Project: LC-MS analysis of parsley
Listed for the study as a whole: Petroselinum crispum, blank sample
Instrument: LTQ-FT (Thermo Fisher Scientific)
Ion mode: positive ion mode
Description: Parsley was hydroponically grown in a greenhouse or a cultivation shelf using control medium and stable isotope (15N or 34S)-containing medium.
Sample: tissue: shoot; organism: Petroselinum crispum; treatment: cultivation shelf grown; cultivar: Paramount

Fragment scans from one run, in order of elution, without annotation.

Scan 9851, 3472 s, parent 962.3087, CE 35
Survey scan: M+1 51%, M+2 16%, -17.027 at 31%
{"mass_to_charge": [271.139,480.993,513.605,519.175,520.195,747.257,755.519,768.686,799.537,877.271,925.133,943.584,944.802,955.117],
 "intensity": [11.04,15.32,13.32,100.00,15.10,25.66,12.62,12.09,23.27,27.42,13.54,20.61,17.76,24.56]}

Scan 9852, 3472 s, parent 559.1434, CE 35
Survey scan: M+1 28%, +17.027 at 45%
{"mass_to_charge": [243.112,315.302,365.104,379.283,396.200,412.470,413.471,434.460,512.805,523.219,531.355,540.426,541.263,542.410],
 "intensity": [13.87,14.31,14.18,15.88,29.15,17.69,14.44,14.92,17.53,26.17,29.64,52.59,100.00,15.52]}

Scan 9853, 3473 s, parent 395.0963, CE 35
{"mass_to_charge": [119.052,126.964,146.964,165.044,231.045,273.118,291.156,376.661,377.284],
 "intensity": [4.35,3.48,100.00,5.95,7.07,1.54,12.85,4.84,14.28]}

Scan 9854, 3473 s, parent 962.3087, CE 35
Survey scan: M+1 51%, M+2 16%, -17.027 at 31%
{"mass_to_charge": [272.164,343.057,519.174,520.363,588.036,638.650,655.129,664.214,759.527,888.323,919.937,940.920,944.324,945.525],
 "intensity": [39.53,26.42,100.00,26.03,22.51,19.62,22.42,22.55,26.39,38.57,50.29,72.07,47.31,69.87]}

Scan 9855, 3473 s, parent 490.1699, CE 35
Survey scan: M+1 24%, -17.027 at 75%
{"mass_to_charge": [255.052,287.061,313.934,317.320,319.159,338.988,419.405,429.184,431.124,445.229,447.219,453.320,472.215,473.174],
 "intensity": [6.90,4.80,6.48,5.03,7.20,8.59,4.77,8.33,6.37,6.71,100.00,5.29,20.87,43.99]}

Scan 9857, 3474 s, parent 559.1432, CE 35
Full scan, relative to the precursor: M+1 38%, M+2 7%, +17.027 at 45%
{"mass_to_charge": [306.101,359.015,425.333,451.493,473.169,478.254,513.243,514.488,515.567,522.247,540.302,541.140,541.873,549.310],
 "intensity": [14.49,12.63,11.60,13.83,11.80,11.31,13.42,21.56,14.58,18.15,38.45,100.00,23.02,26.00]}

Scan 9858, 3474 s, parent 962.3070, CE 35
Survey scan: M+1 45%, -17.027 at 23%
{"mass_to_charge": [271.239,519.208,520.356,584.256,727.637,782.182,842.253,918.634,926.533,931.303,933.542,940.751,944.320,945.391],
 "intensity": [36.57,100.00,50.15,37.50,33.69,51.66,48.61,40.65,50.88,36.57,43.60,32.28,37.65,76.32]}

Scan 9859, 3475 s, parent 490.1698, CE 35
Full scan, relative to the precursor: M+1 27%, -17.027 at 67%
{"mass_to_charge": [174.859,319.311,339.135,405.193,420.998,430.859,447.160,455.101,462.376,463.278,471.255,472.422,473.444,481.906],
 "intensity": [4.73,4.33,4.82,5.67,4.67,4.00,100.00,8.20,4.27,4.02,3.88,12.95,21.07,6.39]}

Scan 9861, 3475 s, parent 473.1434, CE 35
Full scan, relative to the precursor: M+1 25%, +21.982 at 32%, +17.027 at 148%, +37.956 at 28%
{"mass_to_charge": [226.088,337.112,387.784,413.390,431.232,431.865,432.917,437.278,438.019,446.023,455.378,456.256,457.187,464.679],
 "intensity": [100.00,1.56,1.18,1.31,12.05,1.28,1.59,1.84,2.31,1.54,5.27,7.34,1.40,1.65]}

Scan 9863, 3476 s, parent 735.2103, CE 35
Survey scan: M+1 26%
{"mass_to_charge": [271.094,313.114,433.130,475.126,487.251,501.248,519.174,649.273,691.292,716.805,717.444],
 "intensity": [100.00,1.38,4.78,3.78,4.47,2.12,50.68,7.32,1.41,1.37,2.25]}

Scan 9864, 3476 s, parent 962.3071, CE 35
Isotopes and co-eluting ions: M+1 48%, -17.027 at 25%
{"mass_to_charge": [511.465,519.190,520.243,732.529,768.361,800.614,810.392,858.477,877.535,901.557,919.432,941.002,944.401,945.415],
 "intensity": [17.25,100.00,58.69,25.46,32.69,21.07,22.08,29.15,34.01,17.11,31.67,25.02,37.99,17.96]}

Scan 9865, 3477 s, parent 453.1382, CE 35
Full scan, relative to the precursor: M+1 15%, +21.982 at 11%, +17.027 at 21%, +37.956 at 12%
{"mass_to_charge": [147.066,205.136,291.229,308.981,331.092,351.268,391.291,393.176,407.330,408.808,417.181,422.180,434.354,435.219],
 "intensity": [100.00,13.18,66.06,21.31,10.61,9.84,13.96,9.88,16.81,11.40,24.51,9.81,69.63,98.88]}

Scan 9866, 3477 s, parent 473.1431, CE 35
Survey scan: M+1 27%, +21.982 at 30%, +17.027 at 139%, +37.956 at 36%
{"mass_to_charge": [147.056,226.095,230.904,271.164,337.173,412.308,428.101,429.294,431.305,432.348,433.195,446.356,455.079,456.217],
 "intensity": [1.16,100.00,1.28,1.32,1.86,1.03,1.11,1.19,12.26,1.01,1.28,1.56,3.01,5.29]}

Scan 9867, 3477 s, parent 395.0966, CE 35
{"mass_to_charge": [119.021,127.020,146.977,165.066,212.965,231.116,273.033,287.137,291.123,335.159,377.134],
 "intensity": [5.25,2.76,100.00,4.59,2.06,6.29,1.95,1.38,13.70,1.12,19.56]}

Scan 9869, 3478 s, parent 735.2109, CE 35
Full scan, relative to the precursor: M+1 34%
{"mass_to_charge": [271.092,313.195,433.099,475.228,487.349,501.328,519.245,649.227,717.100],
 "intensity": [100.00,2.09,5.28,3.73,4.54,1.97,55.71,8.60,2.47]}

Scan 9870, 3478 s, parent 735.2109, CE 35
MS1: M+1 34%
{"mass_to_charge": [271.111,272.114,313.178,433.069,434.131,475.183,487.221,501.230,519.137,520.262,649.142,650.109,691.208,717.194],
 "intensity": [100.00,13.02,1.75,3.68,1.23,4.26,4.67,2.37,56.54,11.83,7.93,2.10,1.33,2.09]}

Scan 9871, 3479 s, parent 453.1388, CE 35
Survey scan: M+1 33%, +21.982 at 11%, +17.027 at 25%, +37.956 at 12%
{"mass_to_charge": [146.948,165.148,169.145,205.029,291.085,308.988,371.122,379.106,407.301,409.395,417.083,422.298,434.318,435.283],
 "intensity": [97.12,10.04,8.86,15.44,89.79,34.01,17.54,10.15,14.89,17.79,19.49,15.17,51.56,100.00]}

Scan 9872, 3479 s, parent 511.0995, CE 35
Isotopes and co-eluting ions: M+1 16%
{"mass_to_charge": [202.959,231.068,271.174,305.179,347.113,451.228,459.312,465.301,467.286,474.541,479.180,492.345,493.315,495.479],
 "intensity": [17.92,9.00,8.98,13.84,100.00,10.91,9.35,9.86,19.60,8.53,8.72,35.69,48.85,12.77]}

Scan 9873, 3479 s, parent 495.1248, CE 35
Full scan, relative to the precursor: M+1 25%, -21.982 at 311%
{"mass_to_charge": [166.952,187.024,313.107,331.070,349.261,433.292,449.431,451.205,476.135,477.296],
 "intensity": [1.40,13.23,1.65,100.00,5.57,3.47,1.45,8.25,1.57,2.12]}

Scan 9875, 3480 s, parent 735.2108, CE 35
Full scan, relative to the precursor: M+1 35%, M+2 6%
{"mass_to_charge": [271.090,272.143,313.145,433.116,475.198,487.229,501.184,519.171,520.203,649.186,650.279,691.206,717.297],
 "intensity": [100.00,12.45,1.33,4.28,3.67,5.41,2.15,55.27,11.73,7.77,2.35,1.55,2.03]}

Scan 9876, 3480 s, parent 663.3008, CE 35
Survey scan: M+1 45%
{"mass_to_charge": [401.209,448.320,474.317,492.199,506.238,571.333,587.288,595.326,603.333,613.319,627.330,631.261,644.286,645.327],
 "intensity": [3.28,10.61,7.64,8.69,18.52,2.52,4.76,5.45,2.63,14.03,8.09,100.00,2.89,7.53]}

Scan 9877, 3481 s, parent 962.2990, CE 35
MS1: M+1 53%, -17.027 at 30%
{"mass_to_charge": [271.065,446.319,519.189,567.500,713.505,795.714,833.379,852.403,873.579,880.338,893.587,925.600,943.509,944.357],
 "intensity": [24.76,11.71,100.00,10.93,15.39,12.84,18.13,13.09,10.23,10.37,12.11,20.58,49.68,18.07]}

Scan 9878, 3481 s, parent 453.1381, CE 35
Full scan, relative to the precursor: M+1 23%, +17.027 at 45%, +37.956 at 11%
{"mass_to_charge": [146.979,205.091,271.277,289.083,291.079,308.992,358.994,393.187,406.413,409.299,416.976,425.511,434.332,435.204],
 "intensity": [100.00,21.11,9.83,13.48,81.49,10.08,11.35,15.55,11.06,10.82,33.01,10.59,71.44,84.81]}

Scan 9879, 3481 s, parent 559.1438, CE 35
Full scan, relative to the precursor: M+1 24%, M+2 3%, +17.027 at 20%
{"mass_to_charge": [396.294,408.273,431.299,470.137,478.356,497.262,511.374,512.585,514.011,515.395,528.082,541.319,542.281,543.154],
 "intensity": [21.45,62.45,14.28,23.93,12.24,16.85,15.00,19.73,13.26,28.25,46.02,32.98,100.00,14.97]}

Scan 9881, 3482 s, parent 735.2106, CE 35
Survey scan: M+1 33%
{"mass_to_charge": [271.079,272.139,313.169,433.136,475.200,487.224,488.230,501.223,519.187,520.205,649.163,650.198,691.214,717.151],
 "intensity": [100.00,12.62,1.73,4.50,3.19,5.24,1.14,2.15,60.06,9.46,7.94,1.94,1.51,1.83]}

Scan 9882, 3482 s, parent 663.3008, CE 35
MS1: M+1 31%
{"mass_to_charge": [401.225,448.274,474.354,492.077,506.203,571.332,587.291,595.370,603.284,613.332,627.263,631.279,644.290,645.322],
 "intensity": [3.68,10.58,7.32,9.89,17.22,2.60,4.69,3.86,3.48,12.23,6.75,100.00,3.27,4.53]}

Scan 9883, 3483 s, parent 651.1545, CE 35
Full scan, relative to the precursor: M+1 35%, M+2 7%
{"mass_to_charge": [271.097,403.273,433.144,475.200,501.280,519.176,565.100,633.229],
 "intensity": [100.00,1.72,4.62,3.41,1.84,58.94,5.15,1.24]}

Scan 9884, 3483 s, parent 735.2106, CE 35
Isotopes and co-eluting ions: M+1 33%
{"mass_to_charge": [271.083,272.081,273.044,433.249,434.181,476.191,487.222,488.263,519.171,520.188,521.163,650.176,651.205,718.203],
 "intensity": [100.00,72.27,11.41,3.37,3.34,3.44,2.82,6.22,31.57,65.04,17.63,12.35,2.92,4.01]}

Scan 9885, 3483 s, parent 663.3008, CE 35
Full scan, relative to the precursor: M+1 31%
{"mass_to_charge": [448.210,449.281,474.212,492.080,506.201,507.159,587.367,595.302,613.348,614.368,627.226,628.362,631.291,632.374],
 "intensity": [11.96,5.19,7.90,11.15,21.56,8.80,4.05,5.25,13.72,6.89,7.27,4.58,100.00,52.39]}

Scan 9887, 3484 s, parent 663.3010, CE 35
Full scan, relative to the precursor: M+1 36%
{"mass_to_charge": [401.313,448.252,474.257,492.118,506.164,514.263,571.307,587.243,595.267,603.342,613.273,627.378,631.267,645.223],
 "intensity": [3.55,12.21,8.96,11.33,18.99,1.82,2.44,4.36,4.48,2.66,15.61,7.42,100.00,4.60]}
